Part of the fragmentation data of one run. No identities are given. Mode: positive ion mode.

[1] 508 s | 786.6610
Mass	intensity
81.0704	50
86.1001	108
125.0025	52
133.1027	57
177.1558	44
184.0726	768
185.0741	185
245.2241	71
263.2233	44
313.2744	999
314.2769	227
337.2736	980
338.2735	210
575.5029	935
576.5101	257
577.5122	95

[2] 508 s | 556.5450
Mass	intensity
111.1149	55
123.1192	57
143.0849	45
145.0632	60
159.0784	43
159.1159	53
171.1216	42
173.0938	47
174.0564	103
216.1027	57
235.1521	60
252.2683	42
256.2603	85
264.2691	62
265.2737	51
271.1668	52
279.2436	50
282.2679	158
282.2833	145
283.2850	127
300.2921	137
318.3091	125
413.3318	42
520.4783	88
520.5041	143
523.4277	82
538.4920	271
538.5229	999
539.5212	267
540.5300	133
556.5384	243

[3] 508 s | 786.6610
Mass	intensity
86.0962	54
95.0809	51
184.0747	784
185.0796	160
243.2015	59
245.2181	58
245.2312	45
313.2750	999
314.2677	45
314.2834	185
337.2750	913
337.3000	63
338.2773	203
575.5010	896
576.4833	51
576.5037	135
576.5311	112
577.5001	103

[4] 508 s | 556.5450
Mass	intensity
82.0611	54
147.0744	55
159.0786	55
199.1505	54
235.1415	55
251.1549	47
253.1663	83
256.2620	209
263.1970	46
264.2665	245
281.1862	77
282.2761	359
283.2775	42
300.2905	227
318.2990	47
395.2962	42
538.5218	999
539.5238	434
556.5464	41

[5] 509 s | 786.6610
Mass	intensity
86.0952	79
125.0006	41
184.0731	870
185.0767	134
263.2421	80
313.2742	999
314.2749	181
337.2740	894
338.2788	219
505.2416	60
575.5030	775
576.5005	199
698.5345	47

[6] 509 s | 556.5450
Mass	intensity
123.0972	61
133.0836	45
135.1204	71
147.0811	71
155.0830	69
171.1190	41
174.0560	74
197.0939	58
210.1006	80
215.1775	160
256.2782	43
264.2557	100
264.2787	106
265.2568	67
266.2560	52
279.1636	45
281.1856	91
282.2787	371
292.2187	56
300.2879	141
318.3038	294
369.2888	56
513.4039	45
520.5118	50
538.5189	999
538.5544	50
539.4996	113
539.5317	460
540.4197	74
540.5376	60
542.5247	50
545.2681	54

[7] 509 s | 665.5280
Mass	intensity
131.9615	237
234.9308	110
262.2351	113
270.0807	99
353.2117	163
357.7736	347
357.8658	177
386.1681	96
409.2472	216
411.0323	99
439.1891	106
462.8676	106
513.4159	117
552.3275	446
608.3964	301
616.5086	355
617.4993	361
631.2963	127
647.4641	999
648.3766	209
648.4479	436
648.4741	138
663.4429	170
665.5311	250

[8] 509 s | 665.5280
Mass	intensity
157.1063	107
295.1877	122
339.2894	163
353.2032	818
395.2586	122
407.2770	97
409.2388	147
410.2513	270
469.2041	240
495.2560	97
503.3858	331
552.3484	107
553.3212	148
558.4036	148
608.1451	127
608.3753	169
608.4052	458
612.6167	107
615.4830	530
616.5002	612
617.4938	229
621.3911	97
623.4344	107
624.3855	168
625.4171	107
647.3966	97
647.4733	999
648.4812	194
648.6125	168
649.4904	122
649.6326	194
656.7582	97
662.2605	102
663.4231	104
663.4496	166
665.5214	659

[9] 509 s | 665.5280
Mass	intensity
173.1319	110
246.1134	279
259.0975	119
259.1597	96
285.1382	119
311.2030	105
313.2209	92
335.2061	382
353.2098	162
353.2294	376
375.1162	114
377.3174	87
409.2315	263
409.2563	97
505.2308	101
505.3749	101
531.4086	87
552.3402	287
553.3313	300
553.3545	98
603.4583	462
607.4006	156
608.3862	177
609.3923	288
616.4824	448
616.5096	768
617.4821	142
623.4644	96
647.4698	999
648.4326	208
648.4589	176
648.4811	207
648.5049	267
648.6204	174
649.6116	165
650.4720	96

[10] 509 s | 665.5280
Mass	intensity
141.9048	98
148.0899	67
199.1468	118
268.1350	71
291.1237	81
293.2000	57
312.2200	57
328.0810	94
351.2243	121
353.2180	135
377.3272	61
385.3045	94
387.2111	57
395.2573	64
409.2236	87
409.2402	174
459.3781	81
491.3263	71
525.4442	84
531.3763	115
544.8091	77
551.3066	125
551.3528	101
552.3237	185
552.3589	144
586.5959	57
608.3895	172
609.3854	219
616.4935	795
617.5056	253
618.5229	57
647.4661	999
648.6403	71
649.4671	118
649.6204	121
649.6409	143

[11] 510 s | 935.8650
Mass	intensity
285.2224	98
637.4893	248
638.4890	198
639.4989	999
639.6573	88
640.5025	255
653.4815	673
654.4922	364
655.4884	137
658.4261	81
933.6942	342
933.7240	153

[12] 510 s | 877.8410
Mass	intensity
83.0877	218
150.1396	186
173.1358	300
193.1953	202
202.1715	344
261.2219	158
265.2595	180
299.1908	371
303.2207	257
319.2308	186
337.2171	175
339.2896	294
369.3128	229
377.2855	218
377.3217	169
383.3242	250
437.3453	524
503.4292	158
519.4197	453
521.4395	999
539.4570	173
579.4401	191
595.4682	857
596.4844	519
597.4629	740
599.7377	344
601.4879	218
601.5292	519
612.4754	191
613.4844	158
657.5070	186
711.5763	317
753.5886	279
847.5839	530
875.7015	181
875.7245	370

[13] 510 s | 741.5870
Mass	intensity
124.1464	209
131.0788	71
184.0655	126
222.1068	232
251.1822	102
252.1746	78
263.2349	91
267.9950	256
287.1739	902
288.1732	162
289.1802	71
331.1617	999
331.2728	157
332.1637	198
339.2865	65
364.1779	272
366.1490	86
367.1661	81
400.9785	71
425.2913	68
453.1434	97
461.3299	94
560.6899	68
599.5063	471
600.4797	75
600.5081	244
601.5081	209
602.5352	73
613.4147	91
655.4807	110
656.4730	164
656.5120	209
657.4753	501
657.5148	336
669.5168	154
726.5017	206

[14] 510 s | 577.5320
Mass	intensity
81.0716	215
85.1001	149
95.0849	999
121.1016	349
123.1152	131
133.0658	124
140.1244	123
149.1346	249
149.1956	398
153.1200	129
162.0821	382
177.1666	174
183.1049	589
192.1006	216
205.1977	116
239.1325	174
263.2336	199
280.2489	357
320.2276	423
407.3184	124
409.1613	174
427.2353	166
458.4232	183
511.4166	166
520.2183	232
536.3516	241
539.2958	120
539.3171	267
539.3950	384
539.4233	250

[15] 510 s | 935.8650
Mass	intensity
319.2224	195
637.4867	247
638.4762	383
638.5005	261
639.4949	999
640.4899	273
653.4709	599
654.4805	388
933.7008	452
933.7318	287

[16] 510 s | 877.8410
Mass	intensity
155.1164	133
203.1819	273
225.1670	167
265.2022	220
281.2210	230
318.2702	201
337.2742	205
339.2916	151
354.3177	144
376.2660	163
403.2875	140
439.3647	133
453.3571	129
503.1147	136
503.4412	298
521.4402	310
522.4382	295
525.3980	220
537.4456	140
539.4412	151
550.4340	144
571.4885	148
578.4505	273
582.4471	136
594.5153	155
595.4514	340
595.4896	361
596.4838	999
596.6494	167
597.4668	292
599.4582	148
600.4781	250
613.5013	174
672.5258	140
819.4986	185
875.7042	167

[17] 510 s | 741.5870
Mass	intensity
119.0834	60
209.1220	114
222.1167	107
251.1613	75
251.1788	89
287.1690	705
288.1617	67
331.1531	820
331.1683	932
332.1496	411
333.1667	69
363.1876	200
364.1779	999
365.1784	172
366.1682	135
377.3030	131
377.3232	186
378.3144	79
417.2848	69
586.1812	73
598.4273	86
599.4911	484
599.5172	267
600.4956	308
601.5148	204
602.5318	91
639.5033	62
655.4939	408
656.4709	77
657.5074	854
670.5332	208
685.5607	116
699.5699	62
700.4551	88
722.5532	75
739.5085	75

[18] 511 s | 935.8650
Mass	intensity
301.2113	140
319.2252	114
637.4852	295
638.4787	475
639.4911	999
640.4976	443
641.4938	187
653.4760	528
654.4934	258
655.4806	120
933.7120	430

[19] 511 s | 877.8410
Mass	intensity
69.0732	171
83.0899	105
147.1148	107
231.2103	98
269.2271	131
285.2527	241
321.2223	96
327.2368	140
338.2788	107
355.2732	112
364.2620	545
383.3876	95
393.2885	150
417.3060	140
423.3533	114
451.3661	138
452.3369	100
473.3684	102
521.4308	245
522.4341	148
522.4541	102
539.4412	168
573.4866	181
578.4511	333
579.4383	198
594.4312	118
595.4753	999
596.4704	793
597.4760	184
597.5021	110
599.6315	310
601.4792	110
615.4991	112
672.5139	110
781.6287	100
860.7120	190

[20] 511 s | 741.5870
Mass	intensity
155.0860	170
157.1044	73
222.1140	93
239.0820	48
245.2240	51
252.1821	59
253.1943	66
254.1626	63
287.1696	457
287.1859	218
294.2172	43
331.1599	999
332.1579	264
332.1823	70
332.2709	60
364.1745	141
365.1897	114
366.1542	46
366.9558	43
377.3208	89
405.2549	68
424.3114	48
462.3482	74
525.4407	73
599.5035	625
600.5059	449
601.4935	59
601.5228	143
602.5092	102
641.5210	49
655.4923	241
657.5068	480
661.6011	66
670.5068	51
710.4913	64
741.5889	95

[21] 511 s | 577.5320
Mass	intensity
69.0719	999
82.0707	357
95.0837	963
110.1064	642
119.0937	321
121.0989	767
125.0957	553
149.1314	392
159.0795	375
161.1315	285
163.1477	407
198.0928	285
223.2370	446
240.1008	821
265.2538	464
283.2653	357
319.2249	383
319.2419	395
320.2216	856
323.0836	321
341.0205	375
347.2017	339
377.3130	446
405.2195	303
406.1143	303
447.3867	357
467.3473	285
536.3714	535
537.3347	571
538.3972	410
540.4048	589
550.4875	321
558.4056	446
559.4670	517
574.6815	268

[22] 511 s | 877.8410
Mass	intensity
121.0957	110
141.0732	77
187.1523	155
193.1063	92
241.1963	84
267.1827	126
339.2861	96
357.2760	157
377.3427	88
425.3340	162
433.3481	167
434.3559	79
449.3584	167
469.3654	198
489.3696	126
491.3594	96
502.4085	126
517.4016	251
521.4319	198
521.4536	163
522.4332	248
523.4380	98
561.4947	90
577.4580	126
594.4708	86
595.4715	999
596.4733	683
597.4498	105
601.5075	198
611.4565	251
639.4880	75
765.7828	88
803.6205	94
809.5971	102
859.7117	90
875.7172	132

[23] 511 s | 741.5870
Mass	intensity
159.0847	42
184.0728	83
208.0625	72
222.1162	65
251.1865	80
265.0568	58
287.1611	148
287.1765	329
331.1615	999
332.1516	95
332.1689	106
364.1621	124
364.1850	129
366.1415	75
377.3188	74
562.4449	53
598.4210	55
599.4475	80
599.4993	227
600.4984	84
601.5196	81
655.5023	110
656.4836	59
657.5011	390

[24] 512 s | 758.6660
Mass	intensity
184.0720	298
498.3784	176
670.5057	59
671.5209	999
672.5229	342
673.5316	88
684.5527	158

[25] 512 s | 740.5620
Mass	intensity
222.0930	42
222.1090	112
252.1819	41
253.1949	71
287.1722	347
311.2655	66
331.1636	999
332.1439	48
332.1673	146
363.1883	119
364.1527	42
364.1769	225
377.3195	147
378.3171	63
598.4254	89
599.4292	58
599.5059	370
600.5071	260
601.5292	86
641.5240	60
655.4786	106
657.5079	80
699.4389	99
725.0430	43
738.6098	62

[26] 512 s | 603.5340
Mass	intensity
95.0910	71
176.0791	66
193.1194	112
194.1239	57
221.0934	71
237.0906	60
247.2483	60
293.1571	203
321.2403	298
327.2005	60
348.2529	61
349.2424	131
439.1989	178
495.2501	423
495.2727	999
536.3763	101
544.5037	629
545.4872	91
545.5101	204
551.3293	519
562.5029	109
563.3507	246
563.3978	152
563.4308	280
564.5284	142
585.3721	117

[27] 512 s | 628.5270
Mass	intensity
121.1007	261
133.0845	463
147.1071	275
177.1157	304
179.0887	261
193.1224	375
230.1284	449
247.2108	304
251.1803	304
257.2261	593
278.1626	536
294.1925	796
313.2198	347
346.2300	333
355.2136	261
366.3616	449
375.2484	883
383.3751	290
415.2536	275
416.2654	521
432.3805	290
507.2788	318
519.3793	304
552.3294	695
588.3705	246
589.3719	781
589.4144	275
591.3751	420
591.5062	333
613.4501	999
614.4637	463

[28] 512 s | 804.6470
Mass	intensity
351.0890	123
600.5085	51
601.5025	105
601.5252	45
621.4816	999
622.4539	77
622.4871	172
622.5168	91
623.5026	251
624.5021	149
657.5194	44
745.4758	479
746.4792	164
747.4714	69
747.4993	147
748.4943	55
764.5672	46

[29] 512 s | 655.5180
Mass	intensity
81.0728	49
158.1051	43
223.1475	41
239.2260	81
282.2807	41
305.1139	133
319.2182	115
337.2047	44
375.2485	999
376.2526	128
376.2834	46
399.1534	46
474.2444	46
512.3558	51
568.4343	90
580.4348	44
615.4324	51
617.4220	54
618.5994	43
619.6407	64
623.4377	117
624.4265	104
624.6010	112

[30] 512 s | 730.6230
Mass	intensity
135.1197	42
195.0748	52
283.2824	70
451.3283	58
627.5029	53
643.4929	999
644.4869	332
644.5226	161
645.5059	152
646.4954	54
658.5352	93
671.5447	45
689.5034	46

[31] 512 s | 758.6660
Mass	intensity
184.0727	358
480.3751	55
498.3787	110
670.5032	65
671.5215	999
672.5220	418
673.5386	52
684.5553	137
685.5547	65

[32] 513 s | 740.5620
Mass	intensity
222.1101	231
251.1776	52
252.1828	55
287.1714	502
288.1735	136
293.2266	101
297.2572	49
307.2376	41
314.1520	47
331.1642	999
332.1470	65
332.1691	100
334.1298	63
363.1895	102
364.1747	390
366.1489	90
377.3198	424
378.3203	122
457.3636	81
498.3859	46
507.2479	112
598.4113	46
598.4333	58
599.5009	627
600.4701	82
600.5075	182
600.5421	69
601.5125	154
602.5176	91
655.4919	223
656.4878	72
722.4724	58

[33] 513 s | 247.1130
Mass	intensity
107.0599	48
109.1005	43
124.0866	999
125.0929	114
148.0879	56
165.1128	89
195.1177	72
207.0349	93
235.1433	42

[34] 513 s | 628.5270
Mass	intensity
107.0886	382
153.0775	752
178.1269	432
229.1311	876
233.1445	358
254.0809	432
264.2742	999
277.2072	842
285.2129	333
286.1455	543
294.2220	345
296.1679	407
315.2197	703
317.2602	925
347.2544	497
375.2392	643
441.3647	370
517.3805	407
517.4311	395
535.3954	358
544.3968	407
550.4359	469
555.4023	333
588.3781	678
589.4213	518
589.5543	419
610.4861	444
612.4860	358
626.4583	333

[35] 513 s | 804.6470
Mass	intensity
146.9821	48
161.1261	45
227.1293	57
509.3910	113
510.3852	49
525.4137	42
599.5009	123
600.5322	52
601.5123	174
602.5308	47
619.5765	80
621.4847	999
622.4720	114
622.4949	333
623.5012	650
624.4859	70
624.5132	123
745.4723	347
745.5306	84
746.4810	253
746.9887	73
747.4918	269
748.4918	136
764.4678	61

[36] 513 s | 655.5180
Mass	intensity
123.1156	45
173.0135	50
183.1678	88
217.1627	45
241.0429	43
260.2381	62
261.1238	53
264.2737	88
267.1820	88
279.1287	76
295.1665	42
300.2887	94
317.2152	76
319.2103	55
321.2433	50
322.1431	57
375.2489	999
376.2483	208
595.4548	43
611.1879	41
615.5748	97
623.4330	244
625.4047	72
636.5887	60
636.6285	122
638.4271	52

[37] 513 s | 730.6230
Mass	intensity
335.2003	48
399.3156	43
643.4855	999
644.4950	305
645.5024	112
656.5188	120
730.6182	59

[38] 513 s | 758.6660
Mass	intensity
184.0738	368
498.3766	205
670.5088	63
671.5232	999
672.5248	383
673.5302	62
684.5511	99

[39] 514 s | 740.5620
Mass	intensity
86.0330	59
222.1129	202
251.1824	71
287.1583	52
287.1748	256
288.1745	46
293.2259	116
331.1623	751
331.3717	59
332.1604	141
363.1833	142
363.2010	54
364.1713	551
365.1813	144
366.1504	61
367.1520	71
377.3205	251
378.3241	100
525.3554	53
598.4070	53
598.4250	53
599.4371	97
599.5027	999
600.5051	185
601.4949	55
601.5239	48
614.4888	72
655.4754	91
655.5081	66
656.4940	98
657.5087	89
662.3348	54
668.5305	51
699.4363	181
699.4716	61
738.6088	95

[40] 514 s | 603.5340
Mass	intensity
67.0560	68
93.0765	70
193.1207	90
265.1668	135
313.1785	83
321.2345	225
324.9058	190
349.2380	150
373.2073	118
383.1399	93
391.3179	85
439.1870	82
439.2048	183
495.2677	999
544.5026	278
551.3325	199
562.5167	140
563.4224	84
565.4224	123
574.5204	63
576.3129	65
585.4408	130
588.5002	73

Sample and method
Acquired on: Xevo TQ MS
Run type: blank
Data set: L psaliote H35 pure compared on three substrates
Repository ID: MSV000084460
